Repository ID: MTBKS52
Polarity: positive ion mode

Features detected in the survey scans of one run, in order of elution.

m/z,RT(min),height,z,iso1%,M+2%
111.984,10.28,1.2e1,-,-,-
366.153,10.28,6.1e0,-,-,-
659.375,10.29,1.6e1,-,-,-
159.974,10.29,1.5e1,-,-,-
135.119,10.29,7.1e0,-,-,-
191.169,10.31,5.1e0,-,-,-
117.974,10.32,5.1e0,-,-,-
346.297,10.33,2.1e1,-,-,-
184.990,10.35,1.6e1,-,-,-
117.961,10.35,7.1e0,-,-,-
353.270,10.36,2.6e1,-,-,-
113.019,10.36,1.1e1,-,-,-
492.280,10.37,1.0e1,-,-,-
142.974,10.37,1.0e1,-,-,-
107.069,10.37,4.9e0,-,-,-
130.972,10.38,2.5e1,-,-,-
102.092,10.38,1.3e1,-,-,-
101.072,10.38,1.0e1,-,-,-
128.954,10.39,2.6e1,-,-,-
115.968,10.39,2.2e1,-,-,-
241.883,10.39,2.1e1,-,-,-
102.032,10.39,4.2e0,-,-,-
124.957,10.40,4.1e0,-,-,-
101.013,10.41,5.1e0,-,-,-
477.281,10.42,1.3e1,-,-,-
659.369,10.43,1.4e1,-,-,-
516.331,10.43,4.1e0,-,-,-
112.520,10.43,1.2e1,-,-,-
595.294,10.44,9.1e0,-,-,-
102.038,10.44,5.1e0,-,-,-
335.259,10.46,2.6e1,-,-,-
113.021,10.46,1.2e1,-,-,-
569.236,10.46,7.1e0,-,-,-
110.024,10.47,2.7e1,-,-,-
390.334,10.47,1.0e1,-,-,-
153.975,10.47,7.1e0,-,-,-
125.968,10.47,5.7e0,-,-,-
124.962,10.47,4.1e0,-,-,-
141.001,10.48,1.1e1,-,-,-
367.648,10.48,5.1e0,-,-,-
648.217,10.49,3.0e0,-,-,-
695.418,10.49,2.0e1,-,-,-
100.010,10.49,8.1e0,-,-,-
102.030,10.49,6.1e0,-,-,-
101.507,10.51,4.3e0,-,-,-
182.988,10.52,2.7e1,-,-,-
102.095,10.52,1.1e1,-,-,-
571.245,10.53,4.1e0,-,-,-
139.992,10.54,2.5e1,-,-,-
236.942,10.54,5.1e0,-,-,-
102.034,10.54,9.1e0,-,-,-
243.881,10.54,5.1e0,-,-,-
100.509,10.55,2.2e1,-,-,-
100.956,10.55,4.1e0,-,-,-
100.016,10.56,5.1e0,-,-,-
155.994,10.57,6.1e0,-,-,-
154.997,10.59,2.1e1,-,-,-
101.071,10.59,8.1e0,-,-,-
478.290,10.59,6.1e0,-,-,-
185.993,10.60,1.1e1,-,-,-
147.967,10.60,4.1e0,-,-,-
128.957,10.61,2.9e1,-,-,-
115.972,10.61,2.1e1,-,-,-
143.968,10.61,1.8e1,-,-,-
477.283,10.62,2.3e1,-,-,-
354.281,10.62,1.2e1,-,-,-
139.025,10.63,6.1e0,-,-,-
540.311,10.63,5.1e0,-,-,-
111.983,10.64,1.0e1,-,-,-
165.998,10.64,6.1e0,-,-,-
101.510,10.64,5.1e0,-,-,-
130.970,10.65,2.8e1,-,-,-
158.000,10.65,7.1e0,-,-,-
258.889,10.65,6.2e0,-,-,-
145.966,10.66,6.1e0,-,-,-
125.986,10.66,4.1e0,-,-,-
112.957,10.67,9.1e0,-,-,-
186.968,10.68,2.8e1,-,-,-
184.984,10.68,1.8e1,-,-,-
694.420,10.68,1.6e1,-,-,-
112.520,10.69,1.2e1,-,-,-
101.513,10.69,4.1e0,-,-,-
155.001,10.70,2.0e1,-,-,-
730.280,10.70,1.6e1,-,-,-
146.986,10.70,4.1e0,-,-,-
111.521,10.71,1.6e1,-,-,-
128.953,10.72,2.6e1,-,-,-
115.967,10.72,1.7e1,-,-,-
254.922,10.72,3.0e0,-,-,-
138.985,10.73,5.1e0,-,-,-
694.399,10.75,1.7e1,-,-,-
336.272,10.75,6.1e0,-,-,-
111.984,10.76,1.5e1,-,-,-
171.998,10.76,6.1e0,-,-,-
184.990,10.77,2.3e1,-,-,-
335.258,10.77,1.6e1,-,-,-
111.990,10.77,1.5e1,-,-,-
137.994,10.78,4.1e0,-,-,-
100.511,10.79,3.1e1,-,-,-
143.964,10.80,1.8e1,-,-,-
